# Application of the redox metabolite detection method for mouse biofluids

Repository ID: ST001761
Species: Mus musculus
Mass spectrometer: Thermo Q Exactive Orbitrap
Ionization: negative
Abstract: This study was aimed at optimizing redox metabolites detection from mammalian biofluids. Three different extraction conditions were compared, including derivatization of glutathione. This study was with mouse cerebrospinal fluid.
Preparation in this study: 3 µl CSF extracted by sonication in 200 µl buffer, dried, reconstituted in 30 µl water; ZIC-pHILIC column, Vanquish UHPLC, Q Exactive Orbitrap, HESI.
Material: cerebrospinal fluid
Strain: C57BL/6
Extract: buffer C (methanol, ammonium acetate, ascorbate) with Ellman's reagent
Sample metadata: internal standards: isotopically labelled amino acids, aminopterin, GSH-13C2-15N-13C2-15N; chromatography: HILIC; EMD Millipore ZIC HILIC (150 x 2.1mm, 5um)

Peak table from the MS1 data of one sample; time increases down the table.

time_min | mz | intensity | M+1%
15.73 | 135.971 | 5.2e5 | -
15.73 | 162.960 | 1.4e5 | -
15.76 | 129.019 | 2.8e5 | 7
15.76 | 154.015 | 2.5e5 | 10
15.83 | 91.022 | 7.0e5 | -
15.88 | 135.971 | 5.7e5 | -
15.88 | 129.020 | 2.5e5 | -
15.91 | 115.004 | 2.5e5 | -
15.91 | 351.058 | 1.7e5 | -
15.93 | 143.108 | 4.3e5 | -
16.09 | 94.981 | 1.8e6 | -
16.09 | 135.971 | 4.8e5 | -
16.09 | 121.030 | 2.5e5 | -
16.14 | 228.993 | 2.3e5 | 8
16.16 | 154.948 | 1.5e5 | -
16.24 | 91.022 | 6.7e5 | 4
16.26 | 135.030 | 3.6e5 | -
16.26 | 129.020 | 2.6e5 | -
16.26 | 90.972 | 2.1e5 | -
16.39 | 135.030 | 3.2e5 | -
16.51 | 89.024 | 3.0e5 | -
16.51 | 138.020 | 1.5e5 | -
16.54 | 90.971 | 2.0e5 | -
16.56 | 94.981 | 1.7e6 | -
16.56 | 91.022 | 6.8e5 | -
16.56 | 115.004 | 1.3e5 | -
16.59 | 197.987 | 1.6e6 | 8
16.59 | 135.971 | 4.8e5 | -
16.61 | 397.964 | 2.1e5 | -
16.61 | 257.982 | 1.4e5 | -
16.66 | 115.077 | 3.0e5 | -
16.69 | 303.975 | 2.6e5 | 15
16.71 | 91.022 | 7.5e5 | -
16.79 | 89.025 | 3.1e5 | -
16.79 | 416.948 | 1.5e5 | -
16.84 | 306.986 | 9.3e5 | -
16.84 | 350.976 | 7.4e5 | 14
16.84 | 259.985 | 2.9e5 | -
16.86 | 91.022 | 6.8e5 | -
16.86 | 94.993 | 2.5e5 | -
